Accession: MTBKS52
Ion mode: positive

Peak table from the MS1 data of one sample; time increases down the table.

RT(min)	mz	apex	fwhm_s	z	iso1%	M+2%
16.10	510.456	4.4e1	3	-	-	-
16.10	567.524	4.0e1	14	-	-	-
16.10	651.593	3.9e1	3	-	-	-
16.10	704.630	3.6e1	4	-	-	-
16.10	273.161	3.3e1	8	-	-	-
16.10	563.493	3.1e1	11	-	-	-
16.10	696.577	2.1e1	12	-	-	-
16.10	703.614	2.0e1	4	-	-	-
16.10	103.959	2.0e1	4	-	-	-
16.11	664.615	4.8e1	6	-	-	-
16.11	536.481	4.6e1	4	-	-	-
16.11	524.478	4.3e1	3	-	-	-
16.11	621.561	4.3e1	7	-	-	-
16.11	688.602	3.9e1	3	-	-	-
16.11	579.521	3.9e1	9	-	-	-
16.11	577.515	3.3e1	5	-	-	-
16.11	587.477	2.3e1	7	-	-	-
16.11	518.439	1.9e1	8	-	-	-
16.11	419.290	1.4e1	5	-	-	-
16.12	638.597	4.6e1	3	-	-	-
16.12	143.962	3.6e1	21	-	-	-
16.12	546.462	2.8e1	5	-	-	-
16.12	141.987	2.5e1	9	-	-	-
16.12	675.604	2.4e1	4	-	-	-
16.12	746.674	1.7e1	4	-	-	-
16.12	100.018	1.5e1	5	-	-	-
16.13	602.518	5.2e1	8	-	-	-
16.13	660.590	4.6e1	4	-	-	-
16.13	619.545	4.6e1	17	-	-	-
16.13	694.646	2.9e1	3	-	-	-
16.13	229.136	2.6e1	4	-	-	-
16.13	243.884	2.0e1	3	-	-	-
16.13	690.621	4.1e1	3	-	-	-
16.13	591.522	3.9e1	5	-	-	-
16.13	605.541	3.7e1	5	-	-	-
16.13	557.429	1.3e1	5	-	-	-
16.13	486.458	1.0e1	5	-	-	-
16.13	162.910	9.1e0	4	-	-	-
16.14	635.569	4.2e1	4	-	-	-
16.14	644.565	4.2e1	6	-	-	-
16.14	629.508	2.7e1	5	-	-	-
16.14	532.436	2.0e1	5	-	-	-
16.15	674.605	4.3e1	6	-	-	-
16.15	563.489	3.6e1	5	-	-	-
16.15	686.605	3.1e1	6	-	-	-
16.15	496.458	2.3e1	7	-	-	-
16.15	103.962	1.7e1	5	-	-	-
16.15	112.518	1.3e1	5	-	-	-
16.16	630.545	5.3e1	9	1	62	-
16.16	534.462	3.4e1	4	-	-	-
16.16	583.556	3.0e1	4	-	-	-
16.17	692.636	4.1e1	4	-	-	-
16.17	146.983	3.5e1	14	-	-	-
16.17	589.500	3.2e1	4	-	-	-
16.17	555.525	2.9e1	5	-	-	-
16.17	691.616	2.4e1	4	-	-	-
16.17	427.284	2.2e1	4	-	-	-
16.17	665.486	2.0e1	3	-	-	-
16.17	257.131	1.1e1	7	-	-	-
16.18	184.983	4.2e1	5	-	-	-
16.18	588.504	4.1e1	10	-	-	-
16.18	628.534	3.7e1	5	-	-	-
16.18	656.567	3.6e1	4	-	-	-
16.18	510.462	3.2e1	6	-	-	-
16.18	734.651	2.5e1	5	-	-	-
16.18	659.570	2.4e1	4	-	-	-
16.18	511.460	2.2e1	9	-	-	-
16.18	671.574	2.1e1	4	-	-	-
16.19	540.507	4.9e1	18	-	-	-
16.19	140.997	2.3e1	7	-	-	-
16.19	638.586	5.2e1	4	-	-	-
16.19	647.589	3.5e1	4	-	-	-
16.19	583.544	2.8e1	5	-	-	-
16.19	663.593	2.8e1	5	-	-	-
16.19	508.451	2.7e1	5	-	-	-
16.19	533.440	1.9e1	5	-	-	-
16.19	715.138	1.3e1	5	-	-	-
16.19	124.088	1.2e1	4	-	-	-
16.20	607.555	4.5e1	8	-	-	-
16.20	226.948	3.9e1	7	-	-	-
16.20	527.507	1.9e1	5	-	-	-
16.21	706.653	3.3e1	8	-	-	-
16.21	577.489	3.0e1	5	-	-	-
16.21	563.502	2.8e1	5	-	-	-
16.21	544.419	1.6e1	4	-	-	-
16.21	182.960	1.3e1	4	-	-	-
16.21	796.671	1.1e1	3	-	-	-
16.22	139.992	5.3e1	14	-	-	-
16.22	593.530	4.7e1	12	-	-	-
16.22	672.582	4.4e1	17	-	-	-
16.22	690.622	3.7e1	3	-	-	-
16.22	548.480	3.6e1	4	-	-	-
16.22	642.545	3.0e1	3	-	-	-
16.22	215.118	2.7e1	4	-	-	-
16.22	546.466	2.6e1	10	-	-	-
16.22	700.616	2.5e1	8	-	-	-
16.22	712.610	2.3e1	8	-	-	-
16.22	556.423	1.1e1	8	-	-	-
16.22	971.114	1.0e1	5	-	-	-
16.23	651.600	3.8e1	3	-	-	-
